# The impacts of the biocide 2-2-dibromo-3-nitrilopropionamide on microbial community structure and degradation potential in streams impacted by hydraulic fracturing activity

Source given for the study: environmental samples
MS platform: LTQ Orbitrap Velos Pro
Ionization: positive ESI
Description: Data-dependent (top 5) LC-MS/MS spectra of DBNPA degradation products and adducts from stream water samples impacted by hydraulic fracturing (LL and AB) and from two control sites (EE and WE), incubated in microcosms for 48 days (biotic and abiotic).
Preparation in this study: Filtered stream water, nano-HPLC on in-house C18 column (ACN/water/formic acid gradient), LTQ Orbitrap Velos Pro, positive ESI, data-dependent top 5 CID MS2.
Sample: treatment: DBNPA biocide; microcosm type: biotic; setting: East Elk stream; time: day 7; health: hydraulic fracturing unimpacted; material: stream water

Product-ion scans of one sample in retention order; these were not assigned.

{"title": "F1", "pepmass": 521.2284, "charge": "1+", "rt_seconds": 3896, "mz": [135.892, 137.832, 142.879, 182.951, 249.809, 303.298, 378.866, 425.042, 428.041, 439.801, 440.120, 453.342, 474.968, 477.108, 495.343, 502.971, 503.087, 503.394], "intensity": [5, 5, 6, 4, 5, 5, 5, 17, 9, 10, 45, 8, 19, 7, 5, 7, 100, 27]}

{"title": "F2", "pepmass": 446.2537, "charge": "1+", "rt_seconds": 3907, "mz": [210.097, 237.222, 298.274, 311.258, 354.265, 383.280, 401.196, 410.291, 428.301], "intensity": [8, 7, 16, 14, 5, 5, 35, 15, 100]}

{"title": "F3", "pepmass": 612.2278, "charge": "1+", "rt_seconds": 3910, "mz": [233.094, 235.090, 243.036, 325.096, 327.093, 532.384, 533.387, 567.211], "intensity": [9, 5, 6, 6, 10, 100, 5, 15]}

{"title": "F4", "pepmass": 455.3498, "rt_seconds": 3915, "mz": [209.165, 210.149, 210.168, 211.152, 226.191, 227.195, 336.228, 337.232, 418.326, 436.336, 437.339], "intensity": [21, 4, 20, 4, 6, 6, 6, 17, 6, 100, 24]}

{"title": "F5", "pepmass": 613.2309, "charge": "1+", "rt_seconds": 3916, "mz": [274.194, 297.310, 413.077, 435.676, 444.652, 455.084, 532.384, 533.386, 534.007, 568.114, 581.391, 585.141, 590.745, 595.028, 595.107, 595.163, 595.406, 601.244], "intensity": [5, 5, 9, 6, 5, 7, 100, 51, 14, 6, 8, 10, 5, 14, 8, 16, 17, 6]}

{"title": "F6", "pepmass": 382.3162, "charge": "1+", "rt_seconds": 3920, "mz": [103.075, 175.133, 197.060, 213.055, 275.004, 337.258, 350.066, 355.072, 356.056, 364.082, 365.320], "intensity": [100, 30, 11, 13, 4, 9, 13, 14, 9, 6, 8]}

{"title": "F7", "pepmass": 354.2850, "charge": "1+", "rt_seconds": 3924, "mz": [103.075, 175.133, 295.281, 313.292, 331.303, 337.258], "intensity": [100, 34, 17, 99, 89, 17]}

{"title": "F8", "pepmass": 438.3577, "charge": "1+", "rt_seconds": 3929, "mz": [226.191, 227.195, 304.060, 329.056, 337.231, 338.235, 357.279, 367.072, 392.066, 393.310, 410.077, 411.063, 411.076, 411.099, 412.082, 419.329, 420.098, 421.101], "intensity": [4, 7, 16, 7, 11, 20, 6, 6, 6, 17, 45, 10, 10, 8, 42, 10, 100, 20]}

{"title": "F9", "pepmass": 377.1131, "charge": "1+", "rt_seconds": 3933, "mz": [321.051, 331.071, 349.082], "intensity": [14, 19, 100]}

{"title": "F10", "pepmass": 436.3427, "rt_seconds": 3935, "mz": [209.165, 210.149, 210.168, 211.152, 226.191, 227.195, 228.159, 326.280, 335.244, 336.228, 337.232, 417.322, 418.326], "intensity": [25, 18, 8, 6, 53, 15, 5, 4, 5, 100, 57, 33, 27]}

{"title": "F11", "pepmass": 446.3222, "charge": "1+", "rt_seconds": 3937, "mz": [210.097, 297.124, 298.274, 353.188, 391.144, 401.196, 410.290, 428.041, 428.301, 429.070, 430.089], "intensity": [4, 5, 6, 52, 51, 97, 9, 4, 100, 5, 9]}

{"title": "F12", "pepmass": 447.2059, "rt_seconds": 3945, "mz": [297.125, 298.274, 311.258, 353.188, 391.144, 410.290, 428.301, 429.304], "intensity": [13, 6, 5, 65, 61, 8, 100, 32]}

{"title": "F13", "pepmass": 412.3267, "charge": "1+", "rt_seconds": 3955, "mz": [103.075, 175.133, 202.050, 304.024, 323.082, 337.258, 341.092, 366.088, 367.091, 382.316, 384.050, 385.054, 385.082, 394.083, 395.066], "intensity": [24, 10, 4, 6, 6, 6, 7, 11, 5, 14, 35, 5, 5, 30, 100]}

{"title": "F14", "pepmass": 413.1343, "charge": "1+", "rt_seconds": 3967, "mz": [323.081, 341.092, 368.077, 377.113, 384.050, 385.054, 385.082, 394.082, 395.066, 395.124, 396.069], "intensity": [7, 6, 10, 6, 10, 4, 4, 10, 100, 35, 4]}

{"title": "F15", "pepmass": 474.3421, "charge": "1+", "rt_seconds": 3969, "mz": [210.098, 266.256, 327.310, 340.294, 353.189, 414.297, 419.176, 439.326, 457.107, 457.337], "intensity": [5, 5, 12, 19, 16, 5, 12, 16, 5, 100]}

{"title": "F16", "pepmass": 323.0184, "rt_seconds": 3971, "mz": [251.034, 295.024, 304.024, 305.028, 323.019], "intensity": [10, 14, 100, 30, 11]}

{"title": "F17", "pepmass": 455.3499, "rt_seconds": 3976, "mz": [209.165, 210.149, 210.168, 211.152, 226.191, 227.195, 336.228, 337.232, 418.326, 436.336, 437.339], "intensity": [21, 5, 20, 4, 6, 6, 8, 19, 6, 100, 24]}

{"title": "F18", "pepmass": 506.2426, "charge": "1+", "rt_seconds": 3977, "mz": [412.045, 413.048, 461.185, 487.092, 488.095], "intensity": [14, 6, 100, 11, 5]}

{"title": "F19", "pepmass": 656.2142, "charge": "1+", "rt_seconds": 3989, "mz": [227.202, 415.255, 544.196, 555.132, 596.527, 599.256, 600.260, 611.160, 611.476, 612.164, 612.479], "intensity": [6, 5, 4, 8, 6, 5, 12, 100, 11, 20, 4]}

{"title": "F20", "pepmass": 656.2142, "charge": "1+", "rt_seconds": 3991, "mz": [227.201, 229.216, 273.705, 285.280, 319.933, 353.188, 354.192, 415.254, 555.132, 556.134, 596.524, 597.527, 600.255, 601.260, 611.193, 611.473, 612.200, 647.846], "intensity": [48, 6, 6, 10, 7, 10, 8, 24, 14, 20, 41, 11, 17, 15, 19, 100, 15, 6]}

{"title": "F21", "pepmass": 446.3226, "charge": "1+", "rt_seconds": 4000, "mz": [287.038, 310.842, 317.686, 321.320, 369.283, 383.280, 391.144, 401.195, 411.056, 414.080, 427.719, 428.039, 428.084, 428.104, 428.301, 429.071, 430.089, 437.096], "intensity": [6, 7, 7, 18, 7, 12, 12, 9, 7, 7, 6, 27, 9, 6, 100, 26, 12, 12]}

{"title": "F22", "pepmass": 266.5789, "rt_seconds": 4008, "mz": [238.051, 244.059, 245.058, 253.065], "intensity": [5, 37, 11, 100]}

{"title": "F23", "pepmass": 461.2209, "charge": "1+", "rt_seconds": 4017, "mz": [297.125, 353.188, 405.159, 442.345], "intensity": [10, 100, 76, 8]}

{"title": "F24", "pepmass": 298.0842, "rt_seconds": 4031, "mz": [93.057, 108.044, 288.071, 289.079], "intensity": [5, 10, 8, 100]}

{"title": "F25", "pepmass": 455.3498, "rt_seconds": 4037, "mz": [209.165, 210.149, 210.168, 211.152, 226.191, 227.195, 336.228, 337.232, 418.326, 436.336, 437.339, 455.350], "intensity": [20, 5, 19, 5, 6, 6, 7, 18, 6, 100, 19, 4]}

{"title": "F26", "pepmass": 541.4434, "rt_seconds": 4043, "mz": [201.102, 439.810, 453.345, 455.351, 496.122, 523.113, 524.117], "intensity": [100, 4, 15, 8, 15, 85, 6]}

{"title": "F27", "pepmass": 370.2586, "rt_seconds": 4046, "mz": [211.152, 324.326, 325.201, 325.329, 337.212, 338.216, 352.071], "intensity": [6, 17, 6, 5, 29, 100, 27]}

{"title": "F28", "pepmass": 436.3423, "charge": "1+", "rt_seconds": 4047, "mz": [209.165, 210.149, 210.168, 211.152, 226.191, 227.195, 228.198, 327.284, 336.228, 337.232, 338.234, 418.326, 419.329], "intensity": [16, 11, 18, 13, 33, 37, 9, 4, 28, 100, 65, 37, 29]}

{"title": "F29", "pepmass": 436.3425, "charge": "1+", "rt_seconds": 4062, "mz": [209.165, 210.149, 210.168, 211.152, 226.191, 227.195, 228.159, 326.280, 335.244, 336.228, 337.232, 417.322, 418.326], "intensity": [26, 17, 8, 5, 55, 15, 5, 5, 5, 100, 58, 32, 27]}

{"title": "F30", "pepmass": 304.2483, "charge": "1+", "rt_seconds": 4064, "mz": [175.003, 204.044, 205.048, 220.039, 221.043, 232.039, 233.043, 248.034, 249.038, 276.029, 276.049, 277.033, 294.040], "intensity": [8, 41, 9, 70, 9, 100, 23, 35, 7, 78, 24, 15, 5]}
